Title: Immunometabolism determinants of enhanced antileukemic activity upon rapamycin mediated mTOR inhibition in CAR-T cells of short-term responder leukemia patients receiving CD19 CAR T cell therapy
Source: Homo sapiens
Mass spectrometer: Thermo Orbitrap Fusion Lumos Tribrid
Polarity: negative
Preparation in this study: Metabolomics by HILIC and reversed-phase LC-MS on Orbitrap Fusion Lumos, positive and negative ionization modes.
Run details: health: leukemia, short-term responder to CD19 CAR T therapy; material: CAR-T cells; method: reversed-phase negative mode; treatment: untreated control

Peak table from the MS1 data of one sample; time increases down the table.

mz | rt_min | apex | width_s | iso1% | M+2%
156.895 | 1.38 | 8.4e4 | 28 | - | -
317.768 | 1.38 | 8.1e4 | 10 | - | -
270.799 | 1.38 | 7.8e4 | 7 | - | -
224.844 | 1.38 | 7.1e4 | 9 | - | -
196.844 | 1.38 | 2.4e5 | 7 | - | -
222.843 | 1.38 | 1.9e5 | 14 | - | -
339.750 | 1.38 | 1.8e5 | 12 | - | -
200.965 | 1.38 | 1.1e5 | 23 | - | -
284.843 | 1.38 | 1.0e5 | 19 | - | -
341.747 | 1.38 | 9.3e4 | 9 | - | -
226.840 | 1.38 | 8.2e4 | 14 | - | -
284.799 | 1.38 | 8.1e4 | 7 | - | -
224.840 | 1.38 | 7.8e4 | 13 | - | -
232.847 | 1.38 | 7.1e4 | 16 | - | -
230.851 | 1.38 | 7.0e4 | 17 | - | -
174.887 | 1.40 | 3.3e5 | 17 | - | -
316.855 | 1.40 | 1.8e5 | 13 | - | -
188.867 | 1.40 | 1.5e5 | 20 | - | -
198.840 | 1.40 | 1.4e5 | 9 | - | -
176.885 | 1.40 | 1.4e5 | 14 | - | -
337.753 | 1.40 | 1.4e5 | 12 | - | -
399.753 | 1.40 | 8.7e4 | 13 | - | -
126.905 | 1.41 | 2.9e5 | 4 | - | -
413.651 | 1.41 | 2.6e5 | 5 | - | -
411.654 | 1.41 | 2.4e5 | 5 | - | -
241.794 | 1.41 | 2.3e5 | 13 | - | -
341.794 | 1.41 | 2.1e5 | 19 | - | -
441.682 | 1.41 | 1.7e5 | 5 | - | -
305.817 | 1.41 | 1.7e5 | 21 | - | -
415.648 | 1.41 | 1.7e5 | 4 | - | -
439.685 | 1.41 | 1.6e5 | 5 | - | -
343.791 | 1.41 | 1.4e5 | 18 | - | -
226.086 | 1.41 | 1.2e5 | 8 | - | -
194.875 | 1.41 | 1.2e5 | 19 | - | -
152.003 | 1.41 | 1.1e5 | 5 | - | -
409.658 | 1.41 | 1.1e5 | 5 | - | -
279.794 | 1.41 | 1.0e5 | 15 | - | -
338.837 | 1.41 | 9.6e4 | 8 | - | -
443.680 | 1.41 | 9.6e4 | 5 | - | -
190.863 | 1.41 | 9.1e4 | 20 | - | -
417.645 | 1.41 | 7.0e4 | 4 | - | -
243.791 | 1.42 | 1.5e5 | 13 | - | -
281.791 | 1.42 | 8.5e4 | 15 | - | -
401.750 | 1.42 | 7.3e4 | 15 | - | -
254.854 | 1.43 | 1.6e5 | 14 | - | -
290.089 | 1.43 | 1.1e5 | 5 | - | -
236.888 | 1.43 | 7.7e4 | 16 | - | -
321.761 | 1.43 | 1.0e5 | 10 | - | -
283.835 | 1.43 | 8.8e4 | 10 | - | -
334.795 | 1.43 | 8.0e4 | 10 | - | -
197.895 | 1.43 | 7.6e4 | 16 | - | -
363.776 | 1.43 | 7.2e4 | 17 | - | -
279.768 | 1.45 | 1.5e5 | 11 | - | -
175.036 | 1.45 | 8.3e4 | 4 | - | -
231.864 | 1.46 | 5.3e5 | 8 | - | -
233.861 | 1.46 | 1.6e5 | 8 | - | -
251.823 | 1.46 | 1.3e5 | 9 | - | -
189.871 | 1.46 | 1.2e5 | 12 | - | -
332.031 | 1.46 | 9.3e4 | 7 | - | -
665.070 | 1.46 | 8.8e4 | 8 | - | -
299.851 | 1.46 | 8.3e4 | 7 | - | -
128.882 | 1.46 | 8.1e4 | 8 | - | -
104.954 | 1.46 | 8.0e4 | 17 | - | -
132.030 | 1.46 | 7.8e4 | 6 | - | -
116.932 | 1.46 | 7.6e4 | 8 | - | -
332.798 | 1.46 | 7.2e4 | 15 | - | -
188.908 | 1.47 | 2.2e5 | 9 | - | -
277.771 | 1.47 | 1.6e5 | 11 | - | -
223.902 | 1.47 | 8.7e4 | 9 | - | -
190.905 | 1.47 | 8.1e4 | 9 | - | -
203.844 | 1.48 | 2.1e5 | 19 | - | -
276.109 | 1.48 | 1.0e5 | 5 | - | -
247.858 | 1.48 | 7.6e4 | 8 | - | -
241.892 | 1.49 | 5.6e5 | 8 | - | -
221.903 | 1.49 | 2.0e5 | 6 | - | -
190.973 | 1.49 | 1.8e5 | 5 | - | -
252.973 | 1.49 | 1.7e5 | 5 | - | -
199.899 | 1.49 | 1.3e5 | 9 | - | -
342.825 | 1.49 | 1.1e5 | 7 | - | -
204.902 | 1.49 | 1.0e5 | 8 | - | -
212.955 | 1.49 | 7.5e4 | 5 | - | -
274.955 | 1.49 | 6.9e4 | 4 | - | -
272.932 | 1.49 | 6.9e4 | 5 | - | -
197.902 | 1.50 | 3.2e5 | 8 | - | -
115.004 | 1.50 | 1.9e5 | 7 | - | -
257.879 | 1.50 | 1.2e5 | 6 | - | -
136.895 | 1.50 | 1.0e5 | 7 | - | -
232.940 | 1.50 | 9.8e4 | 5 | - | -
309.880 | 1.50 | 9.3e4 | 7 | - | -
259.876 | 1.50 | 8.1e4 | 6 | - | -
163.847 | 1.51 | 3.2e5 | 19 | - | -
180.900 | 1.51 | 1.9e5 | 17 | - | -
352.854 | 1.51 | 1.5e5 | 7 | - | -
211.831 | 1.51 | 1.3e5 | 19 | - | -
136.910 | 1.51 | 1.1e5 | 17 | - | -
369.006 | 1.51 | 8.4e4 | 12 | - | -
191.020 | 1.51 | 7.4e4 | 10 | - | -
125.873 | 1.52 | 7.2e5 | 22 | - | -
127.870 | 1.52 | 4.6e5 | 22 | - | -
259.816 | 1.52 | 2.5e5 | 6 | - | -
219.846 | 1.52 | 2.3e5 | 7 | - | -
187.874 | 1.52 | 1.8e5 | 10 | - | -
219.863 | 1.52 | 1.5e5 | 12 | - | -
221.842 | 1.52 | 1.5e5 | 5 | - | -
265.851 | 1.52 | 1.3e5 | 7 | - | -
275.089 | 1.52 | 1.2e5 | 5 | - | -
213.873 | 1.52 | 9.1e4 | 14 | - | -
267.848 | 1.52 | 8.7e4 | 7 | - | -
153.869 | 1.55 | 4.3e5 | 10 | - | -
155.866 | 1.55 | 2.7e5 | 10 | - | -
136.892 | 1.56 | 5.2e5 | 7 | - | -
288.958 | 1.56 | 3.4e5 | 5 | - | -
135.895 | 1.56 | 1.8e5 | 7 | - | -
251.994 | 1.56 | 1.4e5 | 6 | - | -
253.991 | 1.56 | 1.4e5 | 6 | - | -
313.995 | 1.56 | 8.1e4 | 6 | - | -
346.972 | 1.56 | 7.2e4 | 5 | - | -
378.975 | 1.56 | 7.2e4 | 7 | - | -
248.987 | 1.57 | 5.9e5 | 5 | - | -
159.860 | 1.57 | 5.1e5 | 7 | - | -
164.957 | 1.57 | 5.0e5 | 17 | - | -
114.934 | 1.57 | 4.1e5 | 30 | - | -
250.984 | 1.57 | 4.0e5 | 5 | - | -
259.016 | 1.57 | 3.5e5 | 6 | - | -
310.987 | 1.57 | 3.5e5 | 5 | - | -
122.894 | 1.57 | 2.4e5 | 7 | - | -
186.866 | 1.57 | 1.9e5 | 16 | - | -
268.031 | 1.57 | 1.9e5 | 5 | - | -
558.064 | 1.57 | 1.8e5 | 9 | 22 | -
284.026 | 1.57 | 1.7e5 | 6 | - | -
170.871 | 1.57 | 1.6e5 | 17 | - | -
164.927 | 1.57 | 1.2e5 | 15 | - | -
330.946 | 1.57 | 1.2e5 | 5 | - | -
126.881 | 1.57 | 1.1e5 | 17 | - | -
312.984 | 1.57 | 1.1e5 | 5 | - | -
372.987 | 1.57 | 1.0e5 | 6 | - | -
368.946 | 1.57 | 1.0e5 | 5 | - | -
344.975 | 1.57 | 9.9e4 | 5 | - | -
132.900 | 1.57 | 8.2e4 | 7 | - | -
270.028 | 1.57 | 8.2e4 | 5 | - | -
408.963 | 1.57 | 8.0e4 | 6 | - | -
161.857 | 1.57 | 8.0e4 | 8 | - | -
183.887 | 1.57 | 7.9e4 | 8 | - | -
124.891 | 1.57 | 7.9e4 | 7 | - | -
129.867 | 1.57 | 7.0e4 | 12 | - | -
270.052 | 1.57 | 5.8e5 | 5 | 8 | -
394.173 | 1.57 | 5.8e5 | 3 | 15 | -
278.060 | 1.57 | 5.5e5 | 5 | 7 | 7
207.044 | 1.57 | 5.1e5 | 3 | - | -
141.913 | 1.57 | 4.9e5 | 5 | - | -
400.140 | 1.57 | 4.7e5 | 4 | 12 | -
123.946 | 1.57 | 4.1e5 | 5 | - | -
338.140 | 1.57 | 4.0e5 | 4 | 13 | 32
473.297 | 1.57 | 3.5e5 | 3 | 18 | -
351.176 | 1.57 | 3.3e5 | 4 | 12 | 39
260.023 | 1.57 | 3.3e5 | 5 | - | -
427.292 | 1.57 | 2.7e5 | 3 | 17 | -
341.148 | 1.57 | 2.7e5 | 5 | 12 | 62
225.055 | 1.57 | 2.4e5 | 4 | - | -
416.156 | 1.57 | 2.2e5 | 4 | 24 | -
215.026 | 1.57 | 2.1e5 | 5 | - | -
315.050 | 1.57 | 2.0e5 | 6 | - | -
420.099 | 1.57 | 1.9e5 | 4 | 26 | -
103.920 | 1.57 | 1.9e5 | 5 | - | -
249.995 | 1.57 | 1.8e5 | 4 | - | -
304.178 | 1.57 | 1.8e5 | 3 | - | -
143.910 | 1.57 | 1.5e5 | 5 | - | -
406.127 | 1.57 | 1.4e5 | 5 | - | -
137.036 | 1.57 | 1.4e5 | 3 | - | -
458.099 | 1.57 | 1.3e5 | 5 | - | -
261.013 | 1.57 | 1.3e5 | 6 | - | -
468.127 | 1.57 | 1.2e5 | 5 | - | -
123.902 | 1.57 | 1.2e5 | 5 | - | -
172.868 | 1.57 | 1.1e5 | 15 | - | -
262.021 | 1.57 | 1.1e5 | 5 | - | -
224.047 | 1.57 | 1.1e5 | 4 | - | -
384.145 | 1.57 | 1.1e5 | 3 | - | -
311.055 | 1.57 | 1.0e5 | 5 | - | -
462.161 | 1.57 | 1.0e5 | 5 | - | -
243.021 | 1.57 | 1.0e5 | 3 | - | -
463.269 | 1.57 | 1.0e5 | 3 | - | -
346.173 | 1.57 | 8.0e4 | 3 | - | -
302.163 | 1.57 | 7.9e4 | 3 | - | -
214.018 | 1.57 | 7.7e4 | 5 | - | -
128.878 | 1.57 | 7.5e4 | 15 | - | -
250.065 | 1.57 | 7.1e4 | 5 | - | -
211.039 | 1.57 | 6.9e4 | 3 | - | -
182.081 | 1.57 | 6.8e4 | 5 | - | -
294.150 | 1.57 | 6.8e4 | 3 | - | -
389.003 | 1.58 | 8.5e4 | 6 | - | -
419.164 | 1.58 | 7.7e4 | 4 | - | -
511.101 | 1.58 | 7.0e4 | 5 | - | -
269.044 | 1.59 | 6.1e5 | 6 | - | -
321.016 | 1.59 | 2.2e5 | 6 | - | -
272.053 | 1.60 | 1.3e5 | 7 | - | -
340.975 | 1.60 | 9.8e4 | 6 | - | -
115.921 | 1.61 | 6.5e5 | 19 | - | -
144.924 | 1.61 | 5.7e5 | 19 | - | -
100.934 | 1.61 | 4.6e5 | 19 | - | -
166.018 | 1.61 | 3.7e5 | 4 | - | -
135.902 | 1.61 | 3.5e5 | 20 | - | -
132.924 | 1.61 | 3.1e5 | 19 | - | -
118.927 | 1.61 | 2.8e5 | 30 | - | -
501.070 | 1.61 | 1.7e5 | 3 | - | -
216.854 | 1.61 | 1.7e5 | 30 | - | -
129.936 | 1.61 | 1.6e5 | 10 | - | -
137.899 | 1.61 | 1.2e5 | 17 | - | -
162.894 | 1.61 | 1.1e5 | 28 | - | -
190.889 | 1.61 | 8.5e4 | 26 | - | -
431.978 | 1.61 | 8.2e4 | 8 | - | -
184.916 | 1.61 | 7.8e4 | 12 | - | -
560.074 | 1.61 | 7.3e4 | 4 | - | -
145.924 | 1.61 | 7.3e4 | 11 | - | -
380.987 | 1.62 | 3.6e5 | 5 | - | -
524.096 | 1.62 | 2.6e5 | 3 | 25 | -
173.926 | 1.62 | 1.9e5 | 10 | - | -
442.988 | 1.62 | 1.9e5 | 5 | - | -
163.897 | 1.62 | 1.8e5 | 5 | - | -
119.908 | 1.62 | 1.7e5 | 11 | - | -
411.917 | 1.62 | 1.2e5 | 5 | - | -
265.851 | 1.62 | 1.2e5 | 5 | - | -
382.984 | 1.62 | 1.1e5 | 5 | - | -
523.973 | 1.62 | 1.0e5 | 4 | - | -
402.969 | 1.62 | 9.0e4 | 5 | - | -
592.084 | 1.62 | 8.8e4 | 4 | - | -
134.865 | 1.62 | 8.5e4 | 14 | - | -
159.894 | 1.62 | 7.6e4 | 17 | - | -
582.056 | 1.62 | 7.6e4 | 4 | - | -
421.006 | 1.63 | 3.0e5 | 5 | 12 | -
436.051 | 1.63 | 1.4e5 | 5 | - | -
647.065 | 1.63 | 1.1e5 | 4 | - | -
622.074 | 1.63 | 8.1e4 | 3 | - | -
412.998 | 1.63 | 7.9e4 | 5 | - | -
243.062 | 1.63 | 6.9e4 | 4 | - | -
715.101 | 1.64 | 5.8e5 | 4 | 24 | -
422.954 | 1.64 | 4.2e5 | 5 | 18 | 15
421.946 | 1.64 | 3.6e5 | 5 | - | -
391.016 | 1.64 | 3.5e5 | 5 | 9 | -
692.074 | 1.64 | 3.0e5 | 4 | 18 | -
482.031 | 1.64 | 2.0e5 | 4 | - | -
490.978 | 1.64 | 1.1e5 | 4 | - | -
508.894 | 1.64 | 1.0e5 | 5 | 51 | -
204.902 | 1.64 | 1.0e5 | 5 | - | -
565.940 | 1.64 | 9.8e4 | 4 | - | -
489.934 | 1.64 | 8.1e4 | 4 | - | -
723.003 | 1.64 | 7.7e4 | 4 | - | -
782.007 | 1.64 | 6.8e4 | 3 | - | -
116.933 | 1.64 | 6.7e4 | 20 | - | -
543.957 | 1.64 | 6.7e4 | 3 | - | -
563.992 | 1.64 | 6.7e4 | 3 | - | -
241.892 | 1.65 | 6.1e5 | 6 | - | -
209.834 | 1.65 | 4.6e5 | 5 | - | -
434.944 | 1.65 | 4.0e5 | 4 | 38 | 30
512.960 | 1.65 | 2.9e5 | 4 | 26 | -
485.974 | 1.65 | 2.8e5 | 4 | 20 | -
345.011 | 1.65 | 2.5e5 | 5 | 33 | -
201.802 | 1.65 | 2.3e5 | 6 | - | -
470.921 | 1.65 | 1.9e5 | 5 | 25 | 70
231.863 | 1.65 | 1.9e5 | 5 | - | -
453.989 | 1.65 | 1.9e5 | 4 | - | -
472.002 | 1.65 | 1.5e5 | 4 | 17 | -
161.850 | 1.65 | 1.5e5 | 4 | - | -
746.031 | 1.65 | 1.4e5 | 4 | 38 | -
502.932 | 1.65 | 1.4e5 | 4 | - | -
532.921 | 1.65 | 1.3e5 | 5 | 38 | 33
163.847 | 1.65 | 1.3e5 | 5 | - | -
506.897 | 1.65 | 1.3e5 | 4 | - | -
437.951 | 1.65 | 1.1e5 | 4 | - | -
496.944 | 1.65 | 1.1e5 | 4 | 41 | -
368.038 | 1.65 | 1.1e5 | 4 | - | -
193.816 | 1.65 | 1.1e5 | 6 | - | -
309.880 | 1.65 | 1.1e5 | 4 | - | -
436.026 | 1.65 | 1.0e5 | 4 | - | -
229.874 | 1.65 | 1.0e5 | 5 | - | -
285.908 | 1.65 | 9.8e4 | 5 | - | -
134.047 | 1.65 | 9.7e4 | 8 | - | -
561.900 | 1.65 | 9.6e4 | 3 | - | -
203.844 | 1.65 | 9.5e4 | 4 | - | -
554.903 | 1.65 | 9.4e4 | 5 | - | -
480.949 | 1.65 | 9.4e4 | 4 | - | -
307.856 | 1.65 | 8.9e4 | 5 | - | -
303.914 | 1.65 | 8.6e4 | 5 | - | -
503.939 | 1.65 | 8.5e4 | 4 | - | -
542.950 | 1.65 | 8.0e4 | 4 | - | -
169.834 | 1.65 | 7.5e4 | 8 | - | -
458.033 | 1.65 | 7.3e4 | 5 | - | -
309.857 | 1.65 | 6.8e4 | 4 | - | -
257.819 | 1.66 | 5.6e5 | 10 | - | -
352.853 | 1.66 | 3.5e5 | 5 | - | -
239.903 | 1.66 | 1.6e5 | 5 | - | -
342.825 | 1.66 | 1.5e5 | 4 | - | -
420.842 | 1.66 | 1.1e5 | 4 | - | -
251.822 | 1.66 | 1.0e5 | 7 | - | -
101.941 | 1.66 | 9.2e4 | 16 | - | -
358.819 | 1.66 | 8.1e4 | 4 | - | -
116.933 | 1.66 | 7.7e4 | 22 | - | -
165.894 | 1.66 | 6.9e4 | 5 | - | -
580.948 | 1.66 | 6.9e4 | 2 | - | -
237.930 | 1.66 | 6.8e4 | 6 | - | -
132.868 | 1.67 | 1.2e5 | 15 | - | -
653.140 | 1.68 | 5.2e5 | 3 | 25 | 7
354.162 | 1.68 | 3.3e5 | 5 | - | -
633.238 | 1.68 | 2.6e5 | 3 | - | -
385.092 | 1.68 | 2.4e5 | 4 | - | -
675.122 | 1.68 | 2.2e5 | 2 | - | -
655.220 | 1.68 | 1.4e5 | 3 | - | -
630.113 | 1.68 | 1.2e5 | 2 | - | -
686.150 | 1.68 | 8.6e4 | 2 | - | -
384.152 | 1.69 | 5.7e5 | 4 | 14 | -
322.152 | 1.69 | 4.2e5 | 4 | 13 | 32
272.089 | 1.69 | 4.0e5 | 4 | - | -
386.100 | 1.69 | 3.7e5 | 4 | 19 | -
488.999 | 1.69 | 3.6e5 | 3 | 22 | -
344.134 | 1.69 | 3.6e5 | 5 | 13 | 39
458.070 | 1.69 | 3.4e5 | 3 | - | -
375.063 | 1.69 | 3.3e5 | 4 | 26 | 34
411.040 | 1.69 | 3.2e5 | 4 | - | -
325.991 | 1.69 | 2.9e5 | 4 | 16 | -
540.054 | 1.69 | 2.6e5 | 5 | - | -
338.067 | 1.69 | 2.2e5 | 4 | - | -
426.036 | 1.69 | 2.0e5 | 4 | - | -
413.037 | 1.69 | 1.9e5 | 4 | - | -
404.054 | 1.69 | 1.5e5 | 5 | - | -
461.975 | 1.69 | 1.2e5 | 10 | - | -
386.017 | 1.69 | 1.1e5 | 4 | - | -
573.357 | 1.69 | 1.1e5 | 3 | - | -
166.132 | 1.69 | 1.1e5 | 4 | - | -
437.063 | 1.69 | 9.9e4 | 4 | - | -
510.981 | 1.69 | 9.3e4 | 3 | - | -
238.154 | 1.69 | 8.8e4 | 4 | - | -
226.154 | 1.69 | 8.5e4 | 4 | - | -
465.972 | 1.69 | 7.9e4 | 4 | - | -
208.143 | 1.69 | 7.2e4 | 4 | - | -
161.046 | 1.69 | 7.2e4 | 9 | - | -
497.103 | 1.69 | 7.1e4 | 5 | - | -
396.046 | 1.69 | 7.1e4 | 4 | - | -
430.942 | 1.69 | 6.9e4 | 4 | - | -
135.031 | 1.70 | 6.4e5 | 4 | - | -
146.983 | 1.70 | 6.3e5 | 5 | - | -
208.983 | 1.70 | 5.1e5 | 5 | - | -
429.118 | 1.70 | 5.0e5 | 4 | 21 | -
406.002 | 1.70 | 4.7e5 | 4 | 18 | -
228.049 | 1.70 | 4.6e5 | 4 | - | -
223.918 | 1.70 | 4.5e5 | 5 | - | -
398.188 | 1.70 | 4.5e5 | 4 | 15 | -
188.949 | 1.70 | 4.2e5 | 5 | - | -
178.920 | 1.70 | 3.3e5 | 5 | - | -
174.041 | 1.70 | 2.7e5 | 4 | - | -
406.134 | 1.70 | 2.4e5 | 4 | - | -
196.957 | 1.70 | 2.3e5 | 5 | - | -
187.001 | 1.70 | 2.0e5 | 5 | - | -
662.102 | 1.70 | 1.9e5 | 4 | 22 | -
646.171 | 1.70 | 1.8e5 | 4 | 34 | -
173.963 | 1.70 | 1.8e5 | 4 | - | -
187.978 | 1.70 | 1.7e5 | 4 | - | -
427.984 | 1.70 | 1.6e5 | 4 | - | -
339.086 | 1.70 | 1.5e5 | 4 | - | -
384.033 | 1.70 | 1.4e5 | 5 | - | -
145.014 | 1.70 | 1.4e5 | 4 | - | -
471.002 | 1.70 | 1.3e5 | 4 | - | -
218.982 | 1.70 | 1.3e5 | 5 | - | -
189.957 | 1.70 | 1.2e5 | 5 | - | -
420.123 | 1.70 | 1.1e5 | 3 | - | -
422.896 | 1.70 | 1.1e5 | 4 | - | -
394.965 | 1.70 | 1.1e5 | 4 | - | -
666.072 | 1.70 | 1.0e5 | 2 | - | -
233.060 | 1.70 | 1.0e5 | 4 | - | -
210.044 | 1.70 | 9.6e4 | 4 | - | -
267.065 | 1.70 | 9.3e4 | 4 | - | -
615.241 | 1.70 | 9.2e4 | 3 | - | -
635.143 | 1.70 | 9.0e4 | 3 | - | -
180.917 | 1.70 | 9.0e4 | 4 | - | -
229.953 | 1.70 | 8.8e4 | 4 | - | -
595.339 | 1.70 | 8.8e4 | 3 | - | -
626.268 | 1.70 | 8.4e4 | 3 | - | -
613.161 | 1.70 | 8.3e4 | 2 | - | -
169.900 | 1.70 | 8.1e4 | 4 | - | -
506.977 | 1.70 | 8.0e4 | 3 | - | -
288.066 | 1.70 | 8.0e4 | 4 | - | -
448.018 | 1.70 | 7.9e4 | 4 | - | -
168.067 | 1.70 | 7.9e4 | 3 | - | -
449.020 | 1.70 | 7.3e4 | 2 | - | -
356.993 | 1.70 | 7.2e4 | 3 | - | -
426.093 | 1.70 | 7.1e4 | 4 | - | -
236.971 | 1.70 | 6.9e4 | 2 | - | -
239.913 | 1.71 | 3.7e5 | 5 | - | -
268.978 | 1.71 | 2.9e5 | 4 | - | -
259.872 | 1.71 | 2.5e5 | 5 | - | -
148.980 | 1.71 | 2.2e5 | 5 | - | -
232.976 | 1.71 | 1.8e5 | 4 | - | -
229.972 | 1.71 | 1.8e5 | 4 | - | -
234.976 | 1.71 | 1.6e5 | 4 | - | -
267.944 | 1.71 | 1.6e5 | 4 | - | -
225.915 | 1.71 | 1.5e5 | 5 | - | -
343.981 | 1.71 | 1.4e5 | 2 | - | -
273.900 | 1.71 | 1.3e5 | 5 | - | -
263.008 | 1.71 | 1.2e5 | 4 | - | -
180.921 | 1.71 | 1.2e5 | 4 | - | -
275.889 | 1.71 | 1.0e5 | 5 | - | -
313.005 | 1.71 | 1.0e5 | 2 | - | -
